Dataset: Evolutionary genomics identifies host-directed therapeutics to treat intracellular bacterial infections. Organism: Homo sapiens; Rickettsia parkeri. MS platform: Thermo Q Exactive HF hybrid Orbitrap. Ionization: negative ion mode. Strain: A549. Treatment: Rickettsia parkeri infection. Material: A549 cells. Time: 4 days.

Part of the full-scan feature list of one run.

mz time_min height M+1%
892.6426 8.28 1.8e5 -
668.6216 8.29 3.2e5 42
684.5899 8.30 8.4e5 -
840.6501 8.30 4.2e5 57
752.6770 8.30 1.8e5 -
806.5984 8.30 9.0e5 63
866.6275 8.30 4.2e5 64
671.9510 8.30 3.0e5 30
1064.7998 8.30 2.1e5 -
761.6111 8.30 2.1e5 -
693.6244 8.31 1.2e6 -
730.6416 8.31 1.2e6 36
689.6216 8.31 8.8e5 -
739.6227 8.31 5.3e5 51
703.6378 8.31 2.7e5 37
1365.8845 8.32 1.1e6 76
1393.9142 8.32 5.3e5 -
980.7350 8.32 3.1e5 68
836.6561 8.32 2.9e5 -
744.6642 8.32 2.7e5 -
301.7879 8.32 2.5e5 -
967.7241 8.32 2.4e5 -
820.6104 8.32 2.1e5 69
861.6800 8.32 2.1e5 -
696.6083 8.33 7.3e5 -
815.6379 8.33 5.2e5 -
736.6480 8.33 4.2e5 -
862.6777 8.33 2.1e5 39
1447.8854 8.33 1.8e5 74
887.6925 8.33 6.1e5 -
1063.7967 8.33 2.9e5 -
811.3999 8.33 1.9e5 -
705.5629 8.33 1.8e5 -
720.6532 8.34 1.4e6 57
671.4471 8.34 3.9e5 37
726.6191 8.34 3.7e5 -
751.6698 8.34 3.4e5 -
774.6266 8.34 2.6e5 57
493.3598 8.34 1.7e5 -
814.6348 8.35 1.0e6 -
1394.9202 8.35 4.1e5 -
966.7211 8.35 3.7e5 -
860.6754 8.35 3.2e5 -
465.4677 8.35 2.2e5 -
660.6310 8.35 2.1e5 -
744.5535 8.35 2.0e5 -
837.6589 8.35 1.8e5 -
867.7064 8.35 1.7e5 60
748.6096 8.36 3.7e5 -
677.6217 8.36 1.1e6 28
699.6176 8.36 9.6e5 -
750.6670 8.36 8.9e5 -
870.7060 8.36 8.6e5 63
806.6524 8.36 8.0e5 45
718.6483 8.36 8.0e5 -
634.6157 8.36 6.5e5 -
794.5993 8.36 5.3e5 81
1012.7211 8.36 4.4e5 -
782.6524 8.36 2.4e5 -
752.6423 8.36 2.2e5 -
778.6204 8.37 1.6e6 50
792.6356 8.37 5.2e5 66
690.6426 8.37 4.1e5 66
958.8088 8.37 2.1e5 69
776.6421 8.37 1.9e5 52
864.6498 8.38 4.1e5 72
804.6413 8.38 4.0e5 65
998.7039 8.38 3.7e5 -
933.6876 8.38 3.2e5 -
913.7037 8.38 2.9e5 -
704.6579 8.39 2.9e5 -
1013.7252 8.39 2.7e5 -
635.6181 8.39 2.7e5 -
796.6686 8.39 2.1e5 51
783.6556 8.39 1.8e5 -
678.6429 8.39 9.2e5 44
672.5905 8.39 5.5e5 46
719.6540 8.39 4.2e5 -
788.6493 8.39 3.0e5 56
786.6351 8.40 9.8e5 -
765.6373 8.40 3.8e5 -
740.6425 8.40 3.6e5 46
661.6272 8.40 3.6e5 -
684.4571 8.40 3.4e5 84
738.6255 8.40 3.0e5 -
750.6380 8.40 2.0e5 -
906.7148 8.41 2.0e5 -
969.7297 8.42 5.9e5 56
787.6420 8.42 4.4e5 -
1420.9371 8.42 3.2e5 -
904.7061 8.43 1.1e6 58
1391.8997 8.43 7.3e5 86
1038.7368 8.43 5.5e5 72
982.7538 8.43 3.3e5 -
960.7105 8.43 3.0e5 -
877.6981 8.43 2.4e5 -
986.7101 8.43 2.0e5 68
983.7466 8.44 6.3e5 57
1024.7218 8.44 5.4e5 59
939.7198 8.44 3.5e5 76
676.6260 8.44 3.1e5 -
679.6007 8.44 2.3e5 -
827.6958 8.44 2.2e5 -
1051.7318 8.44 1.8e5 46
559.3479 8.45 2.3e5 -
959.7023 8.45 4.1e5 -
696.6091 8.46 4.4e5 -
832.4827 8.46 2.6e5 49
968.7354 8.46 2.6e5 -
758.4447 8.46 2.4e5 46
1004.7708 8.47 3.6e5 77
835.4564 8.47 3.4e5 40
818.4666 8.47 2.8e5 38
878.6644 8.47 5.1e5 49
726.6181 8.47 4.4e5 -
999.7083 8.47 3.1e5 34
755.6446 8.47 1.9e5 -
934.6945 8.47 1.8e5 -
736.6485 8.47 1.8e5 -
854.7099 8.48 8.6e5 59
1419.9311 8.48 4.1e5 -
1331.9032 8.48 3.1e5 69
1015.6946 8.48 1.8e5 -
900.7167 8.49 1.1e6 -
852.6509 8.49 9.6e5 59
996.7354 8.49 4.3e5 67
1398.9440 8.49 3.4e5 -
890.6880 8.50 1.3e6 61
395.2658 8.50 1.9e5 -
367.2441 8.52 5.5e5 -
598.5175 8.52 2.5e5 -
561.3042 8.52 2.4e5 -
708.5288 8.52 2.3e5 54
980.7329 8.52 1.8e5 58
1417.9160 8.53 6.0e5 78
472.2406 8.53 2.7e5 -
394.2631 8.53 8.3e5 -
586.3279 8.53 2.6e5 -
1357.9184 8.54 1.0e6 83
780.5681 8.54 8.2e5 63
709.6025 8.54 2.8e5 29
712.5754 8.54 2.3e5 -
1379.8995 8.55 2.3e5 92
369.2409 8.55 2.1e5 -
822.6151 8.56 9.5e5 62
675.3911 8.56 3.8e5 -
1014.7846 8.56 1.9e5 -
936.6667 8.56 4.1e5 54
699.6273 8.58 7.5e5 48
738.5919 8.58 4.5e5 55
1445.9469 8.58 3.5e5 81
1013.7810 8.58 2.9e5 -
802.6358 8.58 2.6e5 -
894.6540 8.58 1.8e5 68
735.6165 8.59 7.2e5 51
721.6014 8.59 5.1e5 55
676.3933 8.59 2.3e5 -
711.5726 8.59 2.2e5 -
939.6436 8.59 1.9e5 -
694.6651 8.59 4.4e5 -
716.6684 8.59 2.7e5 -
792.6196 8.59 2.5e5 76
668.6135 8.60 8.6e5 -
758.6793 8.60 6.0e5 51
834.6297 8.60 5.9e5 81
718.6013 8.60 3.6e5 38
913.6275 8.60 3.6e5 53
682.6373 8.60 2.8e5 50
992.6571 8.60 2.0e5 -
1424.9603 8.60 1.9e5 -
672.6085 8.60 1.7e5 -
669.6166 8.61 1.5e6 45
831.6595 8.61 3.2e5 -
750.6627 8.61 1.8e5 67
911.6572 8.62 6.5e5 26
718.6555 8.62 6.3e5 20
505.4994 8.62 2.5e5 39
1039.7961 8.62 7.6e5 74
747.6145 8.62 3.4e5 -
642.5972 8.62 2.5e5 55
1383.9350 8.63 8.2e5 88
874.6929 8.63 5.3e5 70
922.4033 8.63 4.6e5 59
761.6305 8.63 3.8e5 -
896.6374 8.63 3.7e5 56
816.6712 8.63 1.8e5 -
652.6261 8.64 1.2e6 -
910.6536 8.64 9.6e5 -
674.6451 8.64 6.9e5 -
798.3963 8.64 5.8e5 37
1065.8115 8.64 3.1e5 -
1478.2851 8.64 3.0e5 99
966.7238 8.64 2.9e5 83
744.6171 8.64 2.1e5 -
891.6436 8.64 2.1e5 -
717.6519 8.65 1.5e6 -
884.7217 8.65 1.1e6 58
1319.9027 8.65 8.0e5 75
749.6432 8.65 3.3e5 -
730.5563 8.65 2.7e5 -
881.7228 8.65 2.1e5 -
878.6658 8.65 1.4e6 57
901.7099 8.65 1.1e6 58
762.6249 8.65 9.0e5 44
788.6449 8.65 6.8e5 -
790.6549 8.65 5.7e5 -
701.6580 8.65 3.3e5 -
1359.2910 8.65 2.7e5 -
838.7150 8.65 2.5e5 70
716.6176 8.65 2.3e5 67
808.6144 8.66 1.6e6 62
741.6376 8.66 1.3e6 48
653.6294 8.66 6.0e5 26
915.7282 8.66 4.3e5 -
926.7246 8.66 4.2e5 -
980.7392 8.66 3.6e5 56
805.4264 8.66 3.4e5 39
715.6216 8.66 2.9e5 -
942.8146 8.66 2.0e5 -
811.6222 8.66 1.9e5 -
808.4256 8.67 1.1e6 43
724.6472 8.67 7.3e5 49
672.4565 8.67 5.3e5 -
776.6400 8.67 3.6e5 71
1334.2442 8.67 3.5e5 94
704.6577 8.67 8.8e5 54
728.5570 8.67 3.3e5 48
766.6572 8.67 2.6e5 62
1358.2876 8.67 2.5e5 -
1367.9001 8.68 1.1e6 93
914.7243 8.68 6.4e5 -
791.6589 8.68 3.2e5 -
1066.8151 8.68 2.8e5 -
1410.9574 8.68 2.8e5 -
1449.8958 8.68 2.1e5 -
702.6616 8.68 2.1e5 -
323.1865 8.68 1.8e5 -
718.6747 8.69 1.1e6 47
940.7395 8.69 6.7e5 53
900.7042 8.69 5.0e5 -
810.6187 8.69 4.1e5 -
927.7269 8.69 2.5e5 -
988.8381 8.69 2.4e5 74
301.7918 8.70 1.2e6 -
914.7865 8.70 3.7e5 49
974.8237 8.70 3.5e5 83
1010.2828 8.70 2.0e5 131
960.8086 8.71 4.3e5 58
789.6478 8.71 4.1e5 -
672.9584 8.71 3.4e5 -
946.7921 8.71 2.1e5 66
1409.9533 8.71 3.4e5 -
988.7765 8.71 3.1e5 55
1349.9306 8.71 2.7e5 -
223.0279 8.71 2.1e5 -
1475.9140 8.72 4.6e5 89
1443.9313 8.73 3.7e5 64
342.9838 8.73 3.5e5 43
342.9972 8.73 2.7e5 47
1372.7413 8.73 2.5e5 -
343.2479 8.73 2.2e5 -
685.9661 8.73 1.2e6 45
1456.9125 8.73 2.9e5 84
343.2347 8.73 2.8e5 -
632.6356 8.74 1.8e5 -
685.4645 8.76 1.7e6 -
916.7401 8.76 6.1e5 47
928.7399 8.76 2.8e5 56
903.7247 8.76 2.5e5 -
1478.8971 8.76 2.5e5 -
619.4625 8.76 2.0e5 -
876.7085 8.76 2.0e5 44
686.9693 8.77 1.9e5 -
738.6458 8.78 5.4e5 -
942.7568 8.78 3.4e5 64
944.7324 8.79 2.9e5 65
890.7242 8.79 2.2e5 67
349.4878 8.82 2.2e5 40
349.7386 8.82 2.0e5 -
1504.9122 8.82 2.4e5 -
812.6557 8.83 1.5e6 56
1447.9609 8.83 1.3e6 87
698.4721 8.83 1.0e6 87
301.7917 8.83 5.6e5 -
1501.9324 8.83 3.9e5 95
1482.9276 8.83 2.9e5 76
1435.8938 8.83 2.4e5 -
1469.9471 8.83 1.9e5 83
894.6554 8.85 2.5e5 61
838.6709 8.87 7.6e5 59
711.6706 8.87 3.5e5 -
1359.9338 8.88 1.2e6 83
713.6429 8.88 1.5e6 50
711.4804 8.88 5.4e5 44
710.6674 8.89 7.6e5 -
696.6532 8.89 4.9e5 51
1445.9468 8.90 1.7e6 95
686.6237 8.90 3.9e5 42
1381.9155 8.90 2.4e5 80
369.2409 8.90 2.1e5 -
301.7884 8.91 4.3e5 -
842.6657 8.91 8.0e5 58
1527.9506 8.91 2.7e5 90
824.6186 8.91 2.6e5 -
711.9819 8.92 4.7e5 -
880.6821 8.92 1.9e5 -
680.6573 8.94 1.0e6 54
683.6319 8.94 8.8e5 47
757.6646 8.94 4.3e5 54
1436.9695 8.94 2.7e5 -
666.6419 8.94 7.3e5 48
692.4726 8.94 2.4e5 79
586.3277 8.94 2.0e5 -
1407.9320 8.95 9.0e5 86
1474.9836 8.95 5.3e5 -
663.6438 8.96 3.2e5 40
1435.9639 8.96 3.2e5 -
598.5174 8.96 2.1e5 52
751.6588 8.96 1.9e5 -
780.5678 8.96 7.8e5 -
970.7498 8.97 4.9e5 59
626.5484 8.97 2.4e5 -
776.6405 8.97 2.0e5 60
982.7902 8.97 1.8e5 -
705.6524 8.98 8.1e5 -
752.6797 8.98 8.0e5 55
692.6572 8.98 7.4e5 -
738.6640 8.98 4.8e5 60
662.6459 8.98 3.6e5 -
724.4884 8.98 1.9e5 86
698.6237 8.99 1.6e6 51
918.7189 8.99 1.2e6 66
394.2630 8.99 8.0e5 -
728.6318 8.99 7.7e5 46
1471.9622 8.99 6.4e5 86
852.6436 8.99 1.9e5 54
932.7348 8.99 1.6e6 66
822.6167 8.99 9.7e5 65
984.7650 8.99 6.6e5 71
746.6799 8.99 4.5e5 47
936.7055 8.99 2.2e5 59
1000.7222 8.99 1.9e5 74
676.3930 8.99 1.9e5 48
781.5706 9.00 4.3e5 48
1014.7368 9.00 2.3e5 50
559.3478 9.00 2.0e5 39
508.3499 9.01 6.3e5 37
395.2659 9.01 2.0e5 -
935.7057 9.01 2.0e5 -
1433.9476 9.02 4.8e5 94
1026.7371 9.02 2.8e5 56
961.7198 9.02 2.0e5 76
367.2441 9.03 5.4e5 -
1040.7527 9.03 2.7e5 69
675.3907 9.03 3.2e5 -
944.7343 9.04 1.5e6 69
1369.9157 9.04 2.2e5 78
316.1041 9.06 2.5e5 -
880.6818 9.07 2.9e5 63
1484.9436 9.07 2.9e5 -
1505.9518 9.07 2.1e5 -
1347.9334 9.08 1.3e6 83
1478.0187 9.08 2.9e5 -
1437.9912 9.08 8.9e5 94
1506.9318 9.08 1.8e5 -
343.4882 9.08 1.7e5 -
686.9736 9.09 6.2e5 42
1025.8283 9.09 1.8e5 -
1400.2235 9.10 1.8e5 -
1400.1664 9.11 5.5e5 73
493.3598 9.11 3.5e5 -
778.5965 9.11 2.8e5 -
350.0054 9.11 5.2e5 42
301.7860 9.11 5.2e5 -
350.2562 9.11 4.6e5 23
1485.9436 9.11 2.6e5 -
882.6970 9.11 2.5e5 -
349.9916 9.12 8.0e5 35
686.4716 9.12 6.8e5 -
350.2423 9.12 6.4e5 -
737.6317 9.12 4.7e5 57
1503.9444 9.12 4.7e5 82
595.5426 9.12 1.9e5 56
449.3126 9.13 1.7e6 -
764.6502 9.13 7.3e5 38
1399.7616 9.13 5.6e5 -
878.6670 9.13 2.5e5 -
1497.9357 9.13 1.8e5 72
415.3068 9.14 9.6e5 -
383.1747 9.14 1.9e5 -
723.6156 9.14 3.2e5 49
256.0830 9.14 2.5e5 -
749.6312 9.15 1.2e6 59
746.6320 9.15 5.8e5 -
775.6475 9.15 4.0e5 58
835.6178 9.15 2.2e5 -
763.6468 9.16 1.5e6 -
777.5934 9.16 5.9e5 -
747.6353 9.16 4.5e5 -
358.1513 9.17 9.5e5 24
